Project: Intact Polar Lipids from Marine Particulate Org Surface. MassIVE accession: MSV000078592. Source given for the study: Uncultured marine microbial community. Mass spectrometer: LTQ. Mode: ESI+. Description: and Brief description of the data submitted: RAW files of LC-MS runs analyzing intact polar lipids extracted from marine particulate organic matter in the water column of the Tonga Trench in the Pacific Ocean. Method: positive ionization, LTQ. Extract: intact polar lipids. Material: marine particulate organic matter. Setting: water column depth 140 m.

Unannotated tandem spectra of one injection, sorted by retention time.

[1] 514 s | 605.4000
183.1590 22
213.2451 29
239.1915 41
241.1050 23
255.2354 31
257.0620 71
263.1401 22
331.2015 83
333.1920 50
431.3296 29
495.2319 43
513.4903 100
531.4495 33
587.4713 82

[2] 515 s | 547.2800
501.2153 8
502.2704 4
503.3000 3
519.2950 17
520.3420 7
528.3675 16
529.2289 100
530.2170 39

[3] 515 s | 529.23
457.2498 14
458.2320 6
472.2472 7
473.1838 8
485.3520 23
486.2567 29
487.2141 9
499.3611 8
500.3607 23
501.2027 100
502.2456 35
513.3351 8
514.2260 37
515.1769 13

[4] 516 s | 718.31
285.2127 30
309.1474 29
521.3592 27
629.5780 37
631.5966 29
673.2349 28
674.6208 25
675.7463 37
682.4161 20
685.3276 49
689.1321 34
699.3257 91
700.3600 100
701.4933 35

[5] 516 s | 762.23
305.2491 35
307.2828 26
333.3221 50
334.2143 45
489.2722 26
508.5371 23
581.4924 66
582.4174 100
583.4907 34
703.2847 54
726.3353 33
728.6676 26
731.4337 22
743.4843 30

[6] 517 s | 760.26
281.0923 33
305.2070 65
306.1889 50
332.2718 31
508.6115 89
536.5446 54
579.3997 32
580.3910 100
671.5058 90
672.5157 48
724.3821 32
727.5473 60
741.3191 74
742.3563 46

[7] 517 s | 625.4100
440.1992 2
551.2678 12
552.2596 15
553.2692 4
565.2438 100
566.2658 40
581.2763 20
582.3572 5
593.2051 9
594.2650 3
606.1939 2
607.2447 7
608.2519 2

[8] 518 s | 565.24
491.0112 6
492.2256 18
493.2604 18
503.1872 17
505.2341 17
506.2269 21
521.1650 11
533.2237 100
534.2253 25
537.2889 18
538.3667 6
547.2735 9
550.1988 43
551.3039 11

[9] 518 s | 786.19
239.1207 15
257.3115 16
331.1560 92
332.1642 50
333.2321 53
588.3991 17
605.4144 74
606.3902 100
607.4276 61
749.3431 23
750.3632 32
751.4166 12
767.4790 11
768.2631 12

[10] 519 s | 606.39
197.1631 25
211.0108 27
239.1750 48
257.1654 25
331.1675 63
333.2885 33
513.1325 53
514.3102 63
515.3028 35
531.4481 32
532.2061 24
587.4351 53
588.4454 100
589.4435 28

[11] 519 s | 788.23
331.1474 17
332.1449 10
333.1991 71
334.2869 37
515.3517 16
516.4258 10
590.4252 15
607.3577 79
608.4133 100
751.3654 17
752.3369 21
768.6661 8
769.3679 12
770.2781 10

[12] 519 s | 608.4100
197.1543 23
239.1563 25
331.1251 45
333.2433 49
334.2946 32
335.1601 32
336.3101 22
497.3246 23
498.4564 27
515.3929 78
516.4117 74
533.3926 34
589.3831 97
590.4681 100

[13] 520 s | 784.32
239.2181 8
257.1935 11
329.2258 4
331.1849 79
333.3146 7
469.2910 4
493.3602 4
495.3788 6
513.3714 9
587.4377 15
605.3856 100
749.4738 24
766.4218 5
767.2903 7

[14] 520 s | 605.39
213.1885 13
237.0975 14
239.1275 20
241.1814 17
255.2448 22
257.1589 33
329.1723 18
331.1213 55
333.2219 20
485.3342 13
495.4136 30
513.4138 80
531.4026 28
587.4298 100

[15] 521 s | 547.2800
501.1429 8
502.2343 3
503.2828 3
519.1652 16
520.2172 5
528.3948 15
529.2393 100
530.2245 40

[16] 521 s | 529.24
457.2667 13
458.2620 6
472.2087 7
473.1943 9
485.2480 21
486.2134 37
487.2432 10
499.2786 6
500.3698 24
501.2105 100
502.2804 37
513.3178 6
514.2156 39
515.1982 14

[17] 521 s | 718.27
285.2584 74
286.1850 38
309.2498 44
310.3067 25
467.2098 32
538.2782 39
629.6595 30
630.7468 24
631.6844 61
657.2448 54
674.7111 26
685.2879 25
699.5145 99
700.4377 100

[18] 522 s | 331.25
118.9781 20
128.9491 22
133.0644 21
155.0337 28
159.0146 20
161.0299 38
169.0021 25
173.0296 18
183.0231 19
197.0989 16
215.0881 20
239.1128 100
257.1051 43
313.2128 29

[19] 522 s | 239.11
129.0446 15
131.0713 11
141.1324 19
142.9294 16
145.0966 17
157.0654 20
169.1102 46
170.9855 26
172.9761 19
183.1070 86
185.0889 10
197.1171 100
210.0940 12
211.1347 35

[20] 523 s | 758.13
281.0668 23
563.4601 23
615.3820 28
641.3900 19
669.5991 66
670.9337 58
671.6736 95
697.7764 20
724.6721 23
725.4687 22
729.2465 19
738.4357 73
739.4622 100
740.4909 64

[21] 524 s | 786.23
239.1600 10
257.1930 12
331.1108 74
332.1984 41
333.2473 88
515.4637 16
588.4793 11
589.5090 19
605.3974 26
606.4136 88
607.4248 100
750.3749 18
751.4147 26
768.4176 11

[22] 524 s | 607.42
181.0349 28
241.2122 29
257.0569 50
331.2950 61
332.2984 23
333.3412 34
334.2239 25
337.2614 24
351.3480 25
496.4114 25
514.3859 80
515.3124 66
588.4445 100
589.3896 60

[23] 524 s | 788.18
241.1488 7
331.1555 20
332.1088 10
333.2329 73
334.3066 40
335.2685 9
515.3387 12
589.4211 10
590.4402 12
607.4244 66
608.4957 100
751.3341 13
752.4598 19
770.3542 9

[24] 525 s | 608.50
259.2199 23
331.2553 35
333.2976 89
334.1777 33
335.2195 34
336.2375 27
497.3949 60
498.4943 25
515.4908 100
516.4831 62
533.9625 36
580.4777 22
589.4889 100
590.4279 94

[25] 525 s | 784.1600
239.1787 9
257.1998 10
329.2278 4
331.2187 73
333.2510 8
469.2730 5
495.3544 5
513.3539 9
587.4628 12
605.3459 100
749.4341 26
765.6279 9
766.5002 5
767.3231 7

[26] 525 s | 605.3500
239.2371 23
255.1342 19
257.1360 21
265.1672 15
329.2489 14
331.2601 88
333.2006 35
349.2148 15
363.1893 17
471.4144 15
495.3543 41
513.4865 81
531.4062 34
587.4481 100

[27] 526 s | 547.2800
501.2794 7
502.2621 3
503.3021 3
519.2228 14
520.3028 4
528.3724 18
529.2183 100
530.2298 36

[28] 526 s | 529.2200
457.2503 16
472.2285 8
473.2243 9
485.2691 20
486.2161 34
487.1940 10
499.3231 6
500.3318 24
501.2076 100
502.2661 37
513.2164 6
514.2121 41
515.1737 14
529.2148 7

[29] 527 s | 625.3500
440.1656 3
551.2342 12
552.2113 12
553.3156 3
565.2283 100
566.2418 27
581.2098 28
582.2581 3
593.2232 7
595.2593 2
606.2647 4
607.2560 8

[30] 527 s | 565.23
492.2477 18
493.2407 18
503.2001 17
504.2338 6
505.2459 21
506.2401 24
515.1927 6
521.2869 11
533.1949 100
534.2376 25
537.2582 24
547.1664 8
550.2141 42
551.3176 11
